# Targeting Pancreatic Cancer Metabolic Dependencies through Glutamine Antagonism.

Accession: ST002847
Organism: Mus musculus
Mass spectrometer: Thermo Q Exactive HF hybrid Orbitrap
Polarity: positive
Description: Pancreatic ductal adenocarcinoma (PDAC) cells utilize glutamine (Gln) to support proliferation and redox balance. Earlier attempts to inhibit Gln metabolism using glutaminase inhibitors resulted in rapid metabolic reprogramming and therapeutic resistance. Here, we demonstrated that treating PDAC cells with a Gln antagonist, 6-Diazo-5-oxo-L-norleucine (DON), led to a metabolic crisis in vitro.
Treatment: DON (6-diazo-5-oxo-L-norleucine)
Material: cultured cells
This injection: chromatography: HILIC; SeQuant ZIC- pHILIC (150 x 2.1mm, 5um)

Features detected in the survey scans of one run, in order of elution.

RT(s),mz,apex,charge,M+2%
470,235.0920,4.0e4,-,-
472,91.1073,2.6e5,-,-
472,122.0072,1.9e5,-,-
472,212.1512,1.7e5,-,-
472,78.0827,1.6e5,-,-
472,74.0873,1.5e5,-,-
472,132.0747,1.2e5,-,-
472,88.0761,1.1e5,-,-
472,86.0827,7.8e4,-,-
472,211.9835,6.3e4,-,-
472,78.0483,5.9e4,-,-
472,763.6006,5.5e4,-,-
472,121.9416,5.2e4,-,-
472,257.0737,4.9e4,-,-
472,332.0955,4.5e4,-,-
473,121.9872,2.2e5,-,-
473,366.1859,5.7e4,-,-
473,121.9983,5.3e4,-,-
473,802.6295,5.1e4,-,-
473,514.3110,4.7e4,-,-
473,314.1700,3.6e4,-,-
473,289.6399,3.4e4,-,-
473,706.5719,3.4e4,-,-
474,121.9652,1.6e5,-,-
474,78.0603,1.5e5,-,-
474,122.0093,1.4e5,-,-
474,127.0727,1.1e5,-,-
474,78.0715,9.3e4,-,-
475,78.0499,3.9e4,-,-
475,578.2724,3.7e4,-,-
475,315.2998,3.6e4,-,-
477,168.0687,2.4e5,-,-
477,121.9642,1.5e5,-,-
477,132.1299,5.3e4,-,-
477,316.2837,4.3e4,-,-
477,86.1117,3.9e4,-,-
478,211.9837,6.2e4,-,-
478,189.0868,4.1e4,-,-
479,121.9883,1.2e5,-,-
479,122.0108,1.1e5,-,-
479,121.9897,8.5e4,-,-
479,100.0396,5.4e4,-,-
479,78.0945,4.9e4,-,-
481,417.2440,2.4e5,1,-
481,280.1383,5.0e4,-,-
481,166.1073,3.8e4,-,-
482,213.0948,2.8e5,-,-
482,78.0600,1.1e5,-,-
482,772.5829,3.6e4,-,-
482,262.1280,3.4e4,-,-
482,212.8258,3.4e4,-,-
484,150.0914,6.4e4,-,-
484,150.0249,5.4e4,-,-
485,102.0552,2.9e5,-,-
485,87.0268,1.7e5,-,-
485,78.0715,1.1e5,-,-
485,151.0576,6.7e4,-,-
485,211.4240,6.2e4,-,-
485,212.7688,6.0e4,-,-
485,212.8281,5.7e4,-,-
485,170.0599,4.8e4,-,-
485,424.1846,3.8e4,-,-
486,157.0714,1.4e5,-,-
486,108.0602,6.5e4,-,-
486,176.0375,6.5e4,-,-
486,194.0219,3.9e4,-,-
486,170.0963,3.6e4,-,-
486,134.0310,3.4e4,-,-
488,91.0402,2.5e5,-,-
488,146.0599,2.1e5,-,-
488,118.0652,1.5e5,-,-
488,144.0807,1.2e5,-,-
488,78.0603,1.1e5,-,-
488,159.0915,8.8e4,-,-
488,83.0610,8.7e4,-,-
488,227.0787,7.7e4,-,-
488,158.0760,6.4e4,-,-
488,132.0808,5.9e4,-,-
488,157.0784,5.7e4,-,-
488,278.6122,4.1e4,-,-
488,835.6637,4.0e4,-,-
488,151.0558,3.7e4,-,-
488,836.6121,3.6e4,-,-
488,318.2996,3.6e4,-,-
488,160.0967,3.5e4,-,-
488,157.0646,3.4e4,-,-
488,216.0943,3.4e4,-,-
490,78.0831,1.1e5,-,-
490,156.1077,9.0e4,-,-
490,487.9556,6.9e4,-,-
490,111.0592,6.7e4,-,-
490,200.0359,4.7e4,-,-
490,138.0780,3.7e4,-,-
490,78.0489,3.6e4,-,-
490,158.0765,3.4e4,-,-
490,243.0522,3.4e4,-,-
491,212.1513,2.0e5,-,-
491,78.0824,1.1e5,-,-
491,150.0919,5.4e4,-,-
491,164.0917,4.8e4,-,-
491,211.1534,4.6e4,-,-
491,89.0423,3.9e4,-,-
492,156.1065,4.9e4,-,-
493,106.0501,1.6e5,-,-
493,129.1023,1.1e5,-,-
493,187.0713,8.1e4,-,-
495,212.0389,1.9e5,1,-
495,212.2068,6.5e4,-,-
495,214.2522,4.3e4,-,-
495,213.0415,4.1e4,-,-
496,121.9870,1.5e5,-,-
496,283.1255,4.3e4,-,-
497,84.0813,5.1e4,-,-
497,211.1548,4.4e4,-,-
498,148.0603,2.0e5,-,-
498,212.1516,1.9e5,-,-
498,78.0834,7.4e4,-,-
498,122.0101,7.2e4,-,-
498,212.8290,4.6e4,-,-
498,327.1654,4.5e4,-,-
498,161.0920,3.9e4,-,-
500,461.1372,4.2e4,-,-
500,120.0656,3.9e4,-,-
501,295.1281,1.1e5,-,-
501,106.0506,1.1e5,-,-
501,214.1259,3.8e4,-,-
502,121.9898,7.8e4,-,-
502,78.0630,5.1e4,-,-
502,237.9106,5.1e4,-,-
504,204.0868,1.4e5,-,-
504,244.0788,5.8e4,-,-
504,487.9601,4.9e4,-,-
504,212.0337,3.9e4,-,-
505,186.0761,7.6e4,-,-
505,136.0617,7.3e4,-,-
505,78.0839,7.3e4,-,-
505,78.0723,7.2e4,-,-
505,227.1136,5.5e4,-,-
505,222.0971,3.6e4,-,-
506,138.0547,1.0e5,-,-
506,656.2505,4.0e4,-,-
508,266.0741,2.0e5,-,-
508,477.1607,8.6e4,1,-
508,487.1768,6.8e4,-,-
508,252.0483,5.1e4,-,-
509,455.1792,1.6e5,-,-
509,111.0555,1.5e5,-,-
509,262.1473,6.3e4,-,-
509,224.1123,5.8e4,-,-
509,284.1595,4.4e4,-,-
509,212.0337,3.8e4,-,-
510,80.0501,5.7e4,-,-
513,212.1500,2.0e5,-,-
513,78.0608,5.6e4,-,-
513,126.0550,4.2e4,-,-
513,447.1590,4.0e4,-,-
514,754.5337,3.8e4,-,-
516,205.1179,6.0e4,-,-
516,172.0715,5.3e4,-,-
516,424.1847,3.7e4,-,-
517,78.0833,7.7e4,-,-
517,147.9836,7.2e4,-,-
518,395.1407,3.4e4,-,-
519,194.0480,1.1e5,-,-
519,212.2080,6.1e4,-,-
519,203.1386,3.4e4,-,-
521,423.1813,2.4e5,-,-
521,229.1544,7.6e4,-,-
521,128.9535,6.3e4,-,-
521,153.0407,5.6e4,-,-
521,193.1336,5.0e4,-,-
522,212.0397,2.0e5,-,-
522,190.0125,1.9e5,-,-
522,385.1249,1.4e5,-,-
522,121.9655,8.0e4,-,-
522,325.0872,6.7e4,-,-
522,78.0609,6.5e4,-,-
522,257.1238,5.4e4,-,-
522,217.1073,3.6e4,-,-
523,198.1236,4.9e4,-,-
523,110.0351,3.6e4,-,-
525,153.0537,1.4e5,-,-
525,252.0486,4.0e4,-,-
527,135.0300,7.5e4,-,-
527,78.0725,7.2e4,-,-
527,260.1962,4.3e4,-,-
527,152.0902,3.6e4,-,-
529,212.1501,2.0e5,-,-
529,215.0936,1.9e5,-,-
529,121.9875,1.3e5,-,-
529,122.0103,9.6e4,-,-
529,338.1548,4.4e4,-,-
530,217.1178,2.2e5,1,-
530,124.0871,8.8e4,-,-
530,78.0833,8.1e4,-,-
530,408.1224,5.1e4,-,-
530,96.0448,3.9e4,-,-
530,114.0550,3.8e4,-,-
530,252.1184,3.5e4,-,-
531,170.0924,2.7e5,-,-
